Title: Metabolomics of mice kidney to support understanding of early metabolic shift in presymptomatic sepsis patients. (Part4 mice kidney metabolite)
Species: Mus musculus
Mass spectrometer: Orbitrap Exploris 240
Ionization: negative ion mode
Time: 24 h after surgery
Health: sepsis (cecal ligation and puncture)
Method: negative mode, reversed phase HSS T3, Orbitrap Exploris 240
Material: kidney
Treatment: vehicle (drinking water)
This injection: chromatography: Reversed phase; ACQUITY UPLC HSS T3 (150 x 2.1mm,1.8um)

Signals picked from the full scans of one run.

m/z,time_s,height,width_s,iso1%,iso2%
338.874,497,6.1e4,47,-,-
229.862,497,5.8e4,14,-,-
122.894,497,1.1e5,45,-,-
201.867,497,9.8e4,53,-,-
792.690,497,8.8e4,61,-,-
511.793,497,7.3e4,24,-,-
686.752,497,6.3e4,49,-,-
465.787,497,6.1e4,65,-,-
472.834,498,3.6e5,86,-,-
182.897,498,1.1e5,126,-,-
488.828,498,9.3e4,67,-,-
334.864,498,7.9e4,51,-,-
197.890,498,7.6e4,40,-,-
462.805,498,5.7e4,44,-,-
252.916,499,1.9e5,57,-,-
102.949,499,3.0e5,187,-,-
328.904,499,1.0e5,85,-,-
198.932,499,7.3e4,83,-,-
511.828,499,5.9e4,36,-,-
230.843,501,1.5e5,52,-,-
193.877,501,1.1e5,51,-,-
233.861,501,8.9e4,55,-,-
125.899,501,7.6e4,57,-,-
440.887,501,6.6e4,51,-,-
243.890,502,1.7e5,63,-,-
163.847,502,1.5e5,57,-,-
228.908,502,6.0e4,57,-,-
253.919,502,1.3e5,69,-,-
271.929,502,7.0e4,51,-,-
602.792,502,6.5e4,34,-,-
437.222,504,5.6e4,3,-,-
213.915,504,3.7e5,57,-,-
343.260,504,3.0e5,3,-,-
176.909,504,7.7e4,53,-,-
269.877,505,6.9e4,42,-,-
295.882,505,5.6e4,45,-,-
207.837,506,3.4e5,57,-,-
328.213,506,1.8e5,3,-,-
142.929,506,6.3e4,43,-,-
157.900,506,3.2e5,58,-,-
186.904,506,2.6e5,61,-,-
200.859,506,2.4e5,8,-,-
98.939,506,1.9e5,28,-,-
212.911,506,1.9e5,55,-,-
286.051,506,1.4e5,3,-,-
241.914,506,1.4e5,55,-,-
209.834,506,1.3e5,54,-,-
312.836,506,1.2e5,14,-,-
219.951,506,9.1e4,13,-,-
184.856,506,9.1e4,53,-,-
397.138,506,8.5e4,6,-,-
259.872,506,7.3e4,22,-,-
225.799,506,7.1e4,28,-,-
199.851,506,7.0e4,8,-,-
176.875,506,5.8e4,63,-,-
420.841,507,1.5e5,67,-,-
525.808,507,6.6e4,36,-,-
143.935,508,1.5e5,66,-,-
293.885,508,1.2e5,47,-,-
620.764,508,8.3e4,57,-,-
228.846,508,2.2e5,56,-,-
238.937,508,1.6e5,53,-,-
299.234,508,9.8e4,3,-,-
239.067,509,3.7e5,4,-,-
223.901,509,9.6e4,16,-,-
279.905,510,2.2e5,55,-,-
333.135,510,2.0e5,3,-,-
159.897,510,1.4e5,59,-,-
183.848,510,1.4e5,51,-,-
350.125,510,1.4e5,3,-,-
387.286,510,1.3e5,3,-,-
223.901,510,1.0e5,19,-,-
401.123,510,9.2e4,3,-,-
484.789,510,7.6e4,61,-,-
201.889,510,4.2e5,62,-,-
289.934,510,2.3e5,62,-,-
133.907,510,1.5e5,55,-,-
216.864,510,1.2e5,49,-,-
213.873,510,9.2e4,61,-,-
656.715,510,7.2e4,41,-,-
165.894,510,6.8e4,53,-,-
169.925,511,2.3e5,61,-,-
517.968,511,7.6e4,3,-,-
193.857,511,7.0e4,57,-,-
203.886,512,2.5e5,57,-,-
149.887,512,9.2e4,41,-,-
219.951,512,8.5e4,11,-,-
165.844,512,7.3e4,46,-,-
205.840,513,3.3e5,57,-,-
219.863,513,1.6e5,57,-,-
365.140,513,1.6e5,7,-,-
433.128,513,6.6e4,7,-,-
129.867,514,1.6e5,56,-,-
185.845,514,9.4e4,39,-,-
131.952,514,9.3e4,63,-,-
242.887,514,8.6e4,55,-,-
482.790,514,7.7e4,70,-,-
150.877,514,1.5e5,55,-,-
240.872,514,1.3e5,56,-,-
378.918,514,1.2e5,57,-,-
476.776,514,1.2e5,100,-,-
310.931,514,1.2e5,67,-,-
180.906,514,9.6e4,52,-,-
304.909,514,8.8e4,21,-,-
191.860,514,8.5e4,49,-,-
237.873,514,8.3e4,31,-,-
180.973,515,3.7e5,131,-,-
192.993,515,2.9e5,63,-,-
222.950,515,8.1e4,55,-,-
158.908,516,1.9e5,61,-,-
123.902,516,2.0e5,63,-,-
226.892,516,1.8e5,56,-,-
453.787,516,5.7e4,52,-,-
180.900,517,2.9e5,126,-,-
303.913,517,1.5e5,61,-,-
235.858,517,6.7e4,16,-,-
136.902,517,6.2e4,61,-,-
91.912,518,1.3e5,63,-,-
114.918,518,1.0e5,55,-,-
297.827,518,5.9e4,9,-,-
248.904,519,2.8e5,61,-,-
236.929,519,1.1e5,65,-,-
302.912,519,6.4e4,43,-,-
498.785,519,5.8e4,53,-,-
349.836,520,7.9e4,20,-,-
283.856,520,6.4e4,33,-,-
247.902,520,9.4e4,41,-,-
524.849,520,9.4e4,63,-,-
209.923,520,6.6e4,31,-,-
163.897,521,1.9e5,65,-,-
371.901,521,9.8e4,75,-,-
235.827,521,9.2e4,22,-,-
313.239,522,2.3e5,4,-,-
242.944,522,2.0e5,68,-,-
456.861,522,1.4e5,61,-,-
534.805,522,1.0e5,51,-,-
458.161,522,1.0e5,3,-,-
448.132,522,8.7e4,3,-,-
145.941,522,6.5e4,40,-,-
411.881,522,6.2e4,16,-,-
394.889,522,3.8e5,88,-,-
320.886,522,2.5e5,65,-,-
335.862,522,1.1e5,74,-,-
223.901,522,8.7e4,7,-,-
316.874,522,6.8e4,16,-,-
174.908,522,5.7e4,9,-,-
476.831,522,5.6e4,8,-,-
238.875,523,3.3e5,57,-,-
226.966,523,8.2e4,84,-,-
592.836,523,7.6e4,26,-,-
148.879,524,4.2e5,57,-,-
189.932,525,8.6e4,70,-,-
226.900,525,7.1e4,47,-,-
521.774,526,9.9e4,70,-,-
219.951,526,8.5e4,8,-,-
322.879,526,7.7e4,51,-,-
146.931,526,6.4e4,57,-,-
153.900,526,5.6e4,30,-,-
569.206,527,1.6e5,3,-,-
388.155,527,1.1e5,3,-,-
152.978,527,7.7e4,7,-,-
693.211,528,2.7e5,5,-,-
559.176,528,2.5e5,5,-,-
624.215,528,2.5e5,6,-,-
627.225,528,1.8e5,5,39,47
469.264,528,1.7e5,5,46,-
761.198,528,9.8e4,6,-,-
677.239,528,9.7e4,5,-,-
615.194,528,9.2e4,5,-,-
555.239,528,8.9e4,4,-,-
755.182,528,7.5e4,5,-,-
442.166,528,7.5e4,5,-,-
793.136,528,7.5e4,5,-,-
687.192,528,7.3e4,5,-,-
132.868,528,3.3e5,5,-,-
421.226,528,3.2e5,5,32,-
134.865,528,3.1e5,5,-,-
530.204,528,3.1e5,3,28,42
565.239,528,2.5e5,4,42,-
737.497,528,2.2e5,3,-,-
403.953,528,1.6e5,7,41,-
572.147,528,1.5e5,4,-,-
715.200,528,1.2e5,5,-,-
945.523,528,1.2e5,3,-,-
495.267,528,8.7e4,5,-,-
611.154,528,8.5e4,5,-,-
705.167,528,7.5e4,4,-,-
695.138,528,7.1e4,5,-,-
563.188,528,7.0e4,4,-,-
534.175,528,6.6e4,4,-,-
559.236,529,3.8e5,4,31,34
494.228,529,3.7e5,3,35,-
913.586,529,3.2e5,4,68,-
456.304,529,3.1e5,4,-,-
496.284,529,3.1e5,3,-,-
579.218,529,2.9e5,5,34,-
822.612,529,2.6e5,3,-,-
906.539,529,2.5e5,3,-,-
188.942,529,2.4e5,6,-,-
523.288,529,2.1e5,3,-,-
203.087,529,2.1e5,4,-,-
598.239,529,2.0e5,3,-,-
91.626,529,1.9e5,3,-,-
574.145,529,1.9e5,4,-,-
118.993,529,1.8e5,18,-,-
265.148,529,1.7e5,4,-,-
620.222,529,1.7e5,5,49,-
455.188,529,1.6e5,4,-,-
157.931,529,1.6e5,6,-,-
131.944,529,1.6e5,3,-,-
110.976,529,1.5e5,4,-,-
549.202,529,1.3e5,5,-,-
709.465,529,1.3e5,3,-,-
501.202,529,1.3e5,4,-,-
376.891,529,1.2e5,7,-,-
313.165,529,1.2e5,5,-,-
948.483,529,1.2e5,3,-,-
703.165,529,1.1e5,4,-,-
833.539,529,1.1e5,3,-,-
229.937,529,1.1e5,7,-,-
751.512,529,1.1e5,3,-,-
557.197,529,9.7e4,4,-,-
935.511,529,9.7e4,4,-,-
136.863,529,9.4e4,7,-,-
102.828,529,9.3e4,3,-,-
203.074,529,9.2e4,5,-,-
114.329,529,8.0e4,3,-,-
185.947,529,8.0e4,9,-,-
669.162,529,7.7e4,4,-,-
293.179,529,7.3e4,5,-,-
944.518,529,7.3e4,3,-,-
737.148,529,6.2e4,4,-,-
396.145,529,6.0e4,4,-,-
248.922,529,5.9e4,7,-,-
168.989,529,5.6e4,7,-,-
657.161,529,3.2e5,5,36,48
615.268,529,2.6e5,6,26,-
609.251,529,2.1e5,5,-,-
553.211,529,2.0e5,5,-,-
527.275,529,1.7e5,5,25,-
647.206,529,1.4e5,5,-,-
509.235,529,1.3e5,3,-,-
692.204,529,9.6e4,5,-,-
560.181,529,9.5e4,5,-,-
569.306,529,8.7e4,4,-,-
146.966,529,8.5e4,7,-,-
694.214,529,8.1e4,4,-,-
217.952,529,7.4e4,9,-,-
392.906,529,7.0e4,10,-,-
84.991,529,7.0e4,7,-,-
501.275,529,5.7e4,3,-,-
394.152,530,2.1e5,3,-,-
725.148,530,1.4e5,5,118,-
445.149,530,1.3e5,3,-,-
393.250,530,1.0e5,3,-,-
561.174,530,8.7e4,5,-,-
186.934,530,6.9e4,7,-,-
101.981,530,6.6e4,8,-,-
255.929,531,1.9e5,7,-,-
436.132,531,1.3e5,3,-,-
377.162,531,1.3e5,3,-,-
300.920,531,1.1e5,8,-,-
385.163,531,9.0e4,9,-,-
695.212,531,7.9e4,6,-,-
355.158,531,5.9e4,6,-,-
446.161,531,1.5e5,3,-,-
472.109,531,6.5e4,3,-,-
304.908,532,8.0e4,4,-,-
223.901,533,1.1e5,3,-,-
379.156,536,3.1e5,7,20,-
544.997,536,1.8e5,3,46,-
447.144,536,1.2e5,7,-,-
530.025,536,1.1e5,3,-,-
600.007,536,9.0e4,3,51,-
396.146,536,8.9e4,6,-,-
513.959,536,8.1e4,3,-,-
457.099,536,7.7e4,7,-,-
525.087,536,7.3e4,7,-,-
515.131,536,7.1e4,6,-,-
518.041,536,6.9e4,3,-,-
661.062,536,6.9e4,6,-,-
593.074,536,6.6e4,7,-,-
119.908,537,4.1e5,28,-,-
199.851,537,1.1e5,4,-,-
511.962,537,9.5e4,3,-,-
115.957,537,6.1e4,50,-,-
201.859,537,5.8e4,9,-,-
133.907,537,1.6e5,30,-,-
223.902,539,1.1e5,14,-,-
462.878,539,6.5e4,10,-,-
102.949,543,3.2e5,236,-,-
489.175,543,6.7e4,3,-,-
408.101,543,1.9e5,3,-,-
418.130,543,1.3e5,3,-,-
398.072,543,1.1e5,3,-,-
400.069,543,8.2e4,3,-,-
431.107,543,7.0e4,3,-,-
410.098,544,5.8e4,3,-,-
393.249,545,4.3e5,5,28,-
482.138,545,9.9e4,5,-,-
383.220,545,5.9e4,3,-,-
510.082,545,5.7e4,4,-,-
495.115,545,2.9e5,4,21,35
459.138,545,2.1e5,4,26,-
514.148,545,1.7e5,4,-,-
550.125,545,8.5e4,5,-,-
98.939,547,2.5e5,25,-,-
397.138,547,1.1e5,7,-,-
135.895,547,5.6e4,37,-,-
522.192,548,6.3e4,4,-,-
443.332,549,3.1e5,4,27,-
532.220,549,1.7e5,4,31,29
542.249,549,1.6e5,4,24,-
506.204,549,9.5e4,3,-,-
557.202,549,8.9e4,3,-,-
489.214,550,2.2e5,3,20,-
153.900,551,6.8e4,61,-,-
219.951,553,9.0e4,34,-,-
510.133,555,7.3e4,5,-,-
520.162,555,7.1e4,5,-,-
530.867,555,5.7e4,33,-,-
408.101,556,3.3e5,5,21,35
421.078,556,1.9e5,3,-,-
430.130,556,1.3e5,3,-,-
418.130,556,1.2e5,3,-,-
373.204,556,1.1e5,3,-,-
434.049,556,7.9e4,3,-,-
423.075,556,7.4e4,3,-,-
436.046,556,7.4e4,3,-,-
480.103,556,6.4e4,4,-,-
402.066,556,6.1e4,3,-,-
431.107,556,7.4e4,3,-,-
709.991,557,9.4e4,3,-,-
250.145,558,7.4e4,3,-,-
371.291,559,6.9e4,3,-,-
485.279,560,4.3e5,3,23,-
129.976,562,1.1e5,94,-,-
223.902,562,1.1e5,20,-,-
462.878,562,8.7e4,15,-,-
128.878,562,7.4e4,86,-,-
361.166,564,7.7e4,4,-,-
529.306,564,2.7e5,4,27,-
502.224,564,1.2e5,10,-,-
483.169,564,8.4e4,10,-,-
515.201,564,7.3e4,11,-,-
393.172,565,3.6e5,5,20,-
461.159,565,1.5e5,7,-,-
471.115,565,1.0e5,7,-,-
539.102,565,8.8e4,5,-,-
410.162,565,8.3e4,7,-,-
529.147,565,6.8e4,7,-,-
675.078,565,6.4e4,7,-,-
492.195,566,2.9e5,9,28,38
482.166,566,3.6e5,9,-,-
505.173,566,1.3e5,9,33,38
607.090,566,6.9e4,6,-,-
518.143,566,6.1e4,9,-,-
666.060,566,5.7e4,12,-,-
484.163,567,2.3e5,10,28,19
573.332,568,1.9e5,4,37,-
617.358,572,1.4e5,4,23,-
661.384,574,6.6e4,4,-,-
705.410,576,5.9e4,3,-,-
136.892,577,8.8e4,7,-,-
219.833,577,6.5e4,20,-,-
425.170,577,6.0e4,9,-,-
133.907,578,1.5e5,44,-,-
622.761,578,5.6e4,107,-,-
223.901,579,1.0e5,24,-,-
620.763,582,8.7e4,18,-,-
115.921,587,3.8e5,96,-,-
604.792,587,5.6e4,53,-,-
223.901,589,1.1e5,5,-,-
688.752,594,5.6e4,138,-,-
337.205,595,4.1e5,4,16,-
219.951,595,1.2e5,37,-,-
223.901,597,1.1e5,9,-,-
606.039,600,3.7e5,3,52,35
596.010,600,2.5e5,3,36,67
475.175,600,6.0e4,7,-,-
407.187,601,1.3e5,7,34,-
564.331,602,5.7e4,4,-,-
341.076,603,1.8e5,5,21,-
318.070,603,1.4e5,3,-,-
223.901,603,1.3e5,12,-,-
299.096,603,1.0e5,4,-,-
209.923,603,8.3e4,38,-,-
116.929,606,3.2e5,117,-,-
219.951,607,1.0e5,15,-,-
686.752,610,5.8e4,20,-,-
164.836,612,5.7e4,42,-,-
381.232,614,2.8e5,5,23,-
201.859,616,8.5e4,7,-,-
299.259,618,5.8e4,7,-,-
133.907,618,1.6e5,30,-,-
223.901,620,1.2e5,11,-,-
425.258,626,1.4e5,5,-,-
223.901,626,9.7e4,10,-,-
223.901,634,1.1e5,34,-,-
469.284,634,9.8e4,4,-,-
